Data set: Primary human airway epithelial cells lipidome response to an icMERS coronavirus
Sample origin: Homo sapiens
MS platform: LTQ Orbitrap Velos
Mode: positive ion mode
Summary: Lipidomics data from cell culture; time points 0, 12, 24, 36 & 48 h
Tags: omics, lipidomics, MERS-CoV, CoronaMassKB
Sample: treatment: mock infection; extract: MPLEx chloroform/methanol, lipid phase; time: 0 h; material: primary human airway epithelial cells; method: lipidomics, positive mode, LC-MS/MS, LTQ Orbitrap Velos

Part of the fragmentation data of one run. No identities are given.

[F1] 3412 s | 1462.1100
mz,rel_int
589.6829,187
718.7900,822
730.7789,186
732.9389,262
744.6876,812
760.6275,300
761.7884,1000
762.8030,394
884.7416,474
885.7483,979

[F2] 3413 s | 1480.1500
mz,rel_int
718.6622,830
719.7383,1000
720.6581,676
732.7714,156
734.7861,575
746.7212,445
760.6711,739
761.7799,822
762.7242,444
775.7571,157

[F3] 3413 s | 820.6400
mz,rel_int
95.0821,26
106.9094,25
146.9819,170
184.0737,1000
185.0777,57
571.1051,26
615.5336,76
637.5152,180
752.8461,24
761.5199,35

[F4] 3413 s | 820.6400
mz,rel_int
184.0267,138
633.6558,71
634.7060,35
635.7010,121
637.6797,239
679.5885,31
761.5775,1000
762.7649,77
802.7916,169
803.7511,26

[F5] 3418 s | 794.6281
mz,rel_int
184.0189,1000
184.8830,21
611.6417,134
653.7133,29
735.5443,925
776.5869,37

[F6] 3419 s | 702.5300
mz,rel_int
311.2467,106
312.2606,164
313.2387,107
363.2743,42
364.2656,52
390.2933,567
391.2845,1000
392.2682,648
561.5713,199
684.5530,292

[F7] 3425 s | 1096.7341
mz,rel_int
592.7317,188
610.7336,92
772.8723,24
916.7239,132
934.8403,92
1078.8440,1000
1079.8560,23

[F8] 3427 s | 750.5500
mz,rel_int
106.9028,61
146.9824,135
184.0736,605
185.0780,61
203.1811,93
349.9077,60
361.2738,1000
387.2896,207
390.2784,259
626.5140,82

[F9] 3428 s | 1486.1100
mz,rel_int
578.8488,417
760.6541,971
761.7092,303
762.6532,552
786.6486,1000
884.5562,312
908.6611,697
909.7987,882
1134.6458,340
1470.7944,314

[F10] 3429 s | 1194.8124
mz,rel_int
563.2548,190
619.3437,268
675.4235,454
729.2319,681
731.4863,634
784.4279,172
785.3516,1000
840.7770,292
841.4668,902
897.3560,591

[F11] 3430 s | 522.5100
mz,rel_int
184.0736,110
253.2726,106
264.2693,575
265.2726,1000
266.2759,506
282.2801,100
283.2831,221
284.2862,121
504.5058,84
522.5168,218

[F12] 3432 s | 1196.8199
mz,rel_int
730.3574,602
731.4089,548
732.5187,488
733.5436,500
785.5983,484
786.4784,709
787.3872,762
842.5500,926
843.4572,1000
898.6562,544

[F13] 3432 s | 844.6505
mz,rel_int
184.0238,125
219.1671,24
626.4645,50
657.6750,60
658.6975,164
659.6758,1000
785.6812,25
786.6760,106
826.7264,53

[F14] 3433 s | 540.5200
mz,rel_int
184.1614,23
507.2568,30
520.6112,50
522.5386,1000
523.3157,147

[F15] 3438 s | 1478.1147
mz,rel_int
716.6539,72
717.7140,119
718.7108,628
732.7562,78
760.6832,1000
761.6805,78
774.8230,150
786.7731,45
901.8416,63
943.7896,57

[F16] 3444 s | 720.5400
mz,rel_int
184.0736,1000
185.0772,132
186.0779,40
577.5128,28
578.5200,30
579.5266,308

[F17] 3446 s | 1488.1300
mz,rel_int
628.7482,649
629.7000,508
769.8262,586
770.6104,833
786.8380,720
787.7861,757
884.9661,493
885.7576,1000
910.7299,798
911.7904,852

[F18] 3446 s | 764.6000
mz,rel_int
125.0000,42
184.0736,1000
185.0773,397
186.0780,393
187.0815,93

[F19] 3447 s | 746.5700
mz,rel_int
184.0833,1000
184.9858,58
603.6484,57
604.6818,109
605.6542,857
703.6869,46

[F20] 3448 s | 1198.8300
mz,rel_int
731.5287,412
732.4833,760
786.2762,321
787.3828,1000
788.4240,767
789.4363,539
843.5096,507
844.3704,659
845.5320,741
899.6608,321

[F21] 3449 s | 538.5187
mz,rel_int
93.0346,151
184.0734,800
204.7764,146
243.1613,138
264.2693,1000
301.0661,191
338.7807,153
360.1649,163
386.1201,157
503.9879,157

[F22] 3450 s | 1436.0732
mz,rel_int
577.6334,1000
578.6157,878
579.2474,41
718.6084,668
719.6373,624

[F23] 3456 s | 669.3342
mz,rel_int
277.2830,59
295.2908,676
340.0527,226
632.8595,22
650.8436,226
652.2428,1000

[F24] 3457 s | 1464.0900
mz,rel_int
577.6110,495
578.6006,677
579.5928,327
603.6171,616
604.6044,1000
605.5975,455
718.5889,337
719.6294,394
745.6755,746
746.6537,389

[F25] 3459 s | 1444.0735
mz,rel_int
364.3658,87
390.2441,225
577.6486,1000
585.6139,82
603.6022,780
700.5778,264
718.6906,586
726.5395,815
744.5381,532
967.0079,304

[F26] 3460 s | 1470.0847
mz,rel_int
337.4070,81
390.3194,210
391.3514,133
603.7034,1000
604.7195,890
726.6578,533
727.6566,434
744.6603,647
745.6619,619
993.9357,304

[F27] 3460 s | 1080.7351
mz,rel_int
576.6903,462
593.7228,23
594.7167,73
738.8116,63
756.7324,38
900.9297,123
918.7303,151
1062.8146,1000

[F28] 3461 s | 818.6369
mz,rel_int
184.1032,277
631.7046,43
632.7533,71
633.6965,1000
635.5629,42
677.7155,131
720.9172,28
758.8505,65
759.6816,232
800.7622,552

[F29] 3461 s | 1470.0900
mz,rel_int
390.2735,90
585.6317,49
603.6263,1000
604.6063,29
719.6722,31
725.7800,43
726.6422,430
744.6302,600
751.7261,40
993.0482,108

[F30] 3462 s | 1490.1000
mz,rel_int
184.0735,1000
603.5332,181
604.5389,302
605.5390,143
863.3923,37
1163.9755,45
1185.1287,63
1269.9397,39
1300.6130,39
1397.0354,38

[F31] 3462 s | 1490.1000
mz,rel_int
603.6340,648
604.6422,1000
605.6229,503
744.6068,442
745.6370,702
746.6257,344
786.6843,21
969.7476,28
970.7466,21

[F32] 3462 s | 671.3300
mz,rel_int
252.2501,21
277.2813,30
295.2661,383
296.3572,160
297.3242,235
340.0623,66
341.0774,34
342.0092,117
652.6297,29
654.2007,1000

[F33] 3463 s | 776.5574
mz,rel_int
184.0021,53
387.3078,369
390.2927,1000
391.2937,21
591.5651,23
635.6149,39
716.6904,26
717.6213,42
718.5642,21
758.6219,168

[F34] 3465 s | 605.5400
mz,rel_int
247.2533,219
248.2653,191
265.2486,1000
266.2501,908
267.2628,483
321.3207,303
322.3229,335
323.3159,250
530.5855,113
531.5522,255

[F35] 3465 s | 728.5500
mz,rel_int
337.3365,131
338.3230,203
339.3290,135
388.3269,50
389.3837,87
390.3606,662
391.3442,1000
392.3386,593
587.6694,73
710.6471,277

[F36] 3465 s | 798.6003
mz,rel_int
184.0191,1000
657.6288,173
739.5731,525
755.6051,33

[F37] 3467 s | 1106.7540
mz,rel_int
227.2003,355
406.4403,338
503.3546,345
602.7234,482
618.6793,1000
620.8090,269
858.0183,260
897.9247,281
942.9127,318
1037.4663,260

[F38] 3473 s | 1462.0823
mz,rel_int
577.5984,682
603.5898,1000
604.2274,48
718.5526,512
744.5886,804
1320.9727,24

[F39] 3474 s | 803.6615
mz,rel_int
184.0319,1000
618.7078,22
744.5120,66
745.6295,158
785.6993,151

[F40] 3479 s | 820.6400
mz,rel_int
184.0241,1000
634.7185,21
635.6473,197
636.9891,20
637.7482,32
640.7889,101
679.6597,68
761.5388,179
802.7275,299

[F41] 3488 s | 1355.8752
mz,rel_int
367.4416,311
786.8182,1000
815.5791,364
995.6176,407
1152.2605,913
1153.0958,363
1162.4882,316
1326.8431,486
1332.2021,305
1338.2512,572

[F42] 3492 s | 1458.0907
mz,rel_int
376.3231,22
390.2711,83
573.6727,34
603.6082,1000
714.6279,333
743.6338,64
744.6221,691
978.9688,51
992.9540,89
1317.0857,20

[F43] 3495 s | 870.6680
mz,rel_int
95.0858,38
109.1013,37
184.0734,400
294.0914,66
307.2632,642
309.2790,1000
685.6119,38

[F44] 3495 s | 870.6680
mz,rel_int
184.0078,50
294.2066,42
307.2683,809
309.2735,846
684.6709,42
685.6980,1000
686.7324,47
811.8215,41
812.8002,244
853.7839,46

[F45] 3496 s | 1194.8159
mz,rel_int
563.4257,197
619.3865,192
675.5440,383
729.3212,722
731.5002,577
785.3517,1000
841.3470,963
897.4362,505
899.7065,121
953.5441,160

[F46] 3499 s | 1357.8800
mz,rel_int
760.7306,1000
766.5692,180
786.9091,291
787.8822,454
788.8289,504
863.1294,199
942.8928,203
1196.0604,229
1197.8519,197
1340.1787,543

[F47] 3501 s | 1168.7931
mz,rel_int
682.7865,275
809.0031,318
844.8987,634
988.9185,269
1003.0210,283
1006.8191,915
1110.0435,243
1127.2311,228
1133.0990,289
1150.9282,1000

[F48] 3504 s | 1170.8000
mz,rel_int
301.3722,283
684.7812,503
786.9131,673
787.7937,664
1007.8844,490
1008.9772,1000
1043.3346,424
1084.9154,368
1152.9263,398
1153.5272,422

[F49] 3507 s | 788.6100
mz,rel_int
184.0608,1000
185.0555,299
186.0473,112
523.5654,29
603.5905,33

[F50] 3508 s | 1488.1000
mz,rel_int
603.6479,1000
604.6277,853
629.6884,27
630.7518,31
718.5029,22
744.6407,711
745.6674,681
770.8101,29
771.7637,32

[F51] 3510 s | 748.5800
mz,rel_int
184.0878,1000
185.0630,24
605.6482,105
606.6571,56
607.6508,309
705.5966,218

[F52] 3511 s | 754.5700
mz,rel_int
146.9819,153
184.0737,329
363.2897,581
364.2929,1000
365.2962,632
390.2757,118
391.2805,147
392.2848,89
571.4739,114
695.5026,69

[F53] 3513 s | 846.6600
mz,rel_int
184.0148,194
659.7286,91
660.6757,187
661.6865,1000
663.5630,21
760.7637,32
787.6323,125
788.7028,47
828.7423,77

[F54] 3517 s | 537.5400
mz,rel_int
254.2482,37
271.2748,40
281.2956,481
282.2797,925
299.0627,32
299.3061,1000
300.0614,29
310.3108,40
327.3374,38
537.5367,177

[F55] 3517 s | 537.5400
mz,rel_int
253.2526,35
281.2885,1000
282.2296,198
299.3096,310
309.3543,44
504.0945,34
519.8276,241
520.8858,34

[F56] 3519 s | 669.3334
mz,rel_int
277.2614,104
295.2813,1000
296.2556,21
339.9582,316
650.6677,172
651.7396,375
652.3676,959

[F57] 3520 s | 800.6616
mz,rel_int
184.0643,498
185.1189,39
198.0934,34
615.7090,23
620.8004,27
638.6750,1000
639.5726,33
659.6243,62
741.5947,144
782.7505,79

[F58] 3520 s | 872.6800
mz,rel_int
184.0469,60
685.8005,60
687.6428,1000
786.7528,148
787.8488,90
812.6906,79
813.7225,63
814.7821,165
854.7172,126
855.7495,80

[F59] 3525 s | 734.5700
mz,rel_int
184.0200,1000
184.9087,39
292.2811,50
591.6123,67
592.6240,198
593.6045,630

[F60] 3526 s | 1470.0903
mz,rel_int
363.3597,39
364.2254,73
603.5835,1000
604.4739,31
629.6968,38
718.6635,30
726.5948,498
744.5471,680
770.6981,42
966.9591,148

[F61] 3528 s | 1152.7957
mz,rel_int
628.8034,233
647.7299,242
648.6777,278
664.6424,322
665.6613,300
666.8075,1000
828.7482,644
990.9702,861
1022.8759,153
1135.0103,387

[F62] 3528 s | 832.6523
mz,rel_int
146.9821,55
184.0736,1000
185.0770,144
186.0788,61
246.0892,109
346.7018,22
527.2270,25
627.5365,31
649.5200,138
707.9673,28

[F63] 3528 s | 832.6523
mz,rel_int
184.0223,144
355.0944,123
494.4444,81
647.6653,617
649.6073,142
691.7172,145
772.6776,109
773.6229,1000
774.7488,274
814.6630,434

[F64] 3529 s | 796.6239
mz,rel_int
184.0620,923
184.8834,53
508.5846,23
613.6812,177
653.6685,25
654.7721,45
655.6801,1000
656.6615,21
737.5988,976
738.2819,41

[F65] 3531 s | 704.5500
mz,rel_int
184.0735,1000
185.0773,75
313.2735,156
314.2775,221
315.2805,132
339.2895,248
340.2931,394
341.2960,279
364.2610,63
365.2635,46

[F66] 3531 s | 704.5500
mz,rel_int
339.2981,140
340.3147,264
341.3176,161
364.2629,659
365.2683,1000
366.2600,538
390.3009,364
391.2931,668
392.2890,408
686.6276,490

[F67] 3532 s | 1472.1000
mz,rel_int
603.7073,113
604.6448,159
605.6423,74
629.6192,1000
702.6541,151
744.7694,60
745.6649,99
769.7900,69
770.6196,668
992.9230,78

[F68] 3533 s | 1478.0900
mz,rel_int
363.3298,157
364.3131,205
390.2379,390
718.6476,976
726.6916,734
752.0076,146
752.7278,1000
760.6740,802
774.7777,151
974.9182,360

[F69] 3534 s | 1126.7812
mz,rel_int
421.3848,308
498.3876,1000
524.4064,202
639.5480,175
640.8278,406
802.8315,348
814.0267,170
964.7902,239
1015.6943,157
1108.9363,308

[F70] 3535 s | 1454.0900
mz,rel_int
363.3477,92
364.3683,130
390.2676,277
611.6245,88
702.5997,374
727.7179,97
752.6155,1000
950.9802,145
974.8848,132
1000.8213,107

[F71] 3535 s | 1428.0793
mz,rel_int
363.3200,79
364.2432,373
390.2834,136
561.6486,118
585.5654,81
702.5715,701
726.6022,1000
752.6990,95
924.8341,230
948.9396,192

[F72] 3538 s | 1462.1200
mz,rel_int
577.6161,110
617.7570,183
618.6105,183
619.7830,210
718.6772,1000
732.7841,147
744.7037,868
758.5884,253
759.6788,143
760.6876,625

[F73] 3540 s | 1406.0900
mz,rel_int
340.3056,108
364.2496,497
365.2900,180
390.3303,116
562.5790,155
702.6511,704
703.6572,1000
704.6791,698
925.9865,188
926.9677,314

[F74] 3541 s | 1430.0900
mz,rel_int
339.3891,214
364.3309,324
390.4095,243
702.6795,462
703.6908,424
704.7347,216
726.6010,403
727.7098,708
728.7078,1000
950.9513,318

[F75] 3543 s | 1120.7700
mz,rel_int
486.4979,528
487.5320,521
604.7968,951
615.7865,660
634.8684,1000
947.1405,634
957.7843,644
958.9717,555
1062.0753,439
1076.9474,595

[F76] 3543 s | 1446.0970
mz,rel_int
339.3707,23
364.2691,53
390.4035,22
561.5770,41
603.5627,1000
629.7123,29
702.5865,307
744.5698,725
966.8566,114
992.8519,36

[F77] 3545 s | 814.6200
mz,rel_int
184.0630,1000
185.0252,248
186.0508,103
629.6022,96

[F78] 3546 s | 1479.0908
mz,rel_int
390.2639,443
720.6377,341
727.6279,175
728.6821,705
752.6306,1000
753.6255,183
760.6792,343
761.7186,182
977.0231,263
1000.8676,222

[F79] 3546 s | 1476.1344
mz,rel_int
591.6309,172
603.7003,300
631.7927,126
632.6624,170
732.7314,470
744.6923,335
758.5842,156
772.7332,124
773.8076,120
774.6559,1000

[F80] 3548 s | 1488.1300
mz,rel_int
603.7568,97
618.6605,49
619.7315,64
744.6389,1000
745.5323,49
758.1915,44
758.7991,186
760.5942,83
786.7685,400
927.9363,75

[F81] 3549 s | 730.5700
mz,rel_int
95.0858,22
97.1015,20
184.0736,537
293.3036,32
339.2900,610
340.2934,1000
341.2960,579
390.2771,84
391.2807,146
392.2836,95

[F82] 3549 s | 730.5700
mz,rel_int
184.0824,26
339.3051,145
340.2906,201
341.2879,112
390.3136,658
391.2920,1000
392.2711,549
589.6910,29
711.6115,75
712.6223,265

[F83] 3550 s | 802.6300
mz,rel_int
184.0130,1000
185.0189,292
186.0306,106
617.6066,32
743.6106,39
744.7733,26
784.6909,77

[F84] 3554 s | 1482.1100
mz,rel_int
390.3375,864
391.3063,355
587.6578,231
728.5305,288
729.6562,639
730.7343,327
752.6003,736
753.6384,1000
754.6501,707
978.9318,209

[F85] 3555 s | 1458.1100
mz,rel_int
339.2573,113
390.2647,452
391.2829,275
728.6555,901
729.6654,1000
730.6501,629
753.7448,117
754.7052,137
977.9344,163
978.9663,311

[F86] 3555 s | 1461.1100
mz,rel_int
591.6613,178
592.7068,146
617.6423,1000
618.6574,790
702.7502,144
703.6573,124
732.6616,121
758.6345,558
759.7067,541
982.0424,165

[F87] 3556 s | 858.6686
mz,rel_int
184.1691,29
673.7777,1000
674.5542,28
738.6963,25
760.8807,38
798.6714,51
799.7139,120
800.7911,136
840.7838,93
841.8070,24

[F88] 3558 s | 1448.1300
mz,rel_int
603.7273,736
604.6471,1000
605.7073,567
702.7533,157
703.7115,225
704.7096,166
744.7850,577
745.6519,639
746.7085,529
967.8353,209

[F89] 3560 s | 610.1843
mz,rel_int
149.0451,228
221.0845,304
239.0952,221
281.0515,137
285.0099,482
299.0622,300
355.0704,1000
400.9852,139
415.0369,90
418.9958,112

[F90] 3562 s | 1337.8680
mz,rel_int
648.7367,243
690.4520,195
744.6290,186
770.7518,1000
775.0315,162
786.7806,426
800.6909,448
973.1086,210
1176.2998,234
1320.0392,192

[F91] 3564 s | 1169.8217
mz,rel_int
388.3503,246
553.3745,270
683.7897,562
744.6167,584
800.7540,263
808.8348,359
860.0051,315
868.8280,272
1110.2109,233
1152.0253,1000

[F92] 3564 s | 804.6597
mz,rel_int
124.9996,21
184.0735,1000
185.0773,223
186.0779,198
187.0812,30

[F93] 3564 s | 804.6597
mz,rel_int
184.0277,945
185.0255,216
186.0389,144
605.7460,131
619.1150,108
619.7395,1000
642.8411,247
663.6010,252
745.5487,174
786.7671,431

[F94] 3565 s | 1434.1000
mz,rel_int
391.2819,340
564.6588,350
591.6215,548
703.8011,519
704.7835,679
729.7338,532
730.6664,1000
731.8162,542
732.8040,948
954.8604,376

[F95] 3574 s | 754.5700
mz,rel_int
363.3545,128
364.3315,254
365.3296,210
390.3336,770
391.3189,1000
392.3310,586
393.2775,44
574.7489,59
613.6095,878
736.6716,461

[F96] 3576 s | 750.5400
mz,rel_int
120.9663,238
164.0085,688
184.0735,318
185.0772,114
186.0780,107
441.2382,142
587.5399,262
609.5226,225
707.4998,1000
750.5411,363

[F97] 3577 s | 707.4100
mz,rel_int
184.0381,518
322.0020,339
333.3027,249
351.3224,1000
565.6013,595
566.5967,260
587.6066,224
609.5834,286
689.7836,264
690.4413,526

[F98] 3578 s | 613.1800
mz,rel_int
149.0450,210
221.0845,221
239.0947,193
285.0092,205
286.0099,264
287.0063,220
355.0702,367
356.0704,802
357.0676,970
358.0679,1000

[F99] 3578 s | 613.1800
mz,rel_int
282.0883,51
355.1335,366
356.1288,769
357.1176,962
358.1004,1000
373.1544,50
374.1759,84
580.2178,115
595.6309,49
596.3335,81

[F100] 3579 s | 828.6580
mz,rel_int
184.0921,800
185.1282,131
629.8391,75
643.7711,1000
666.8104,205
687.6846,101
769.7544,251
770.6591,444
810.7366,546
811.6757,89
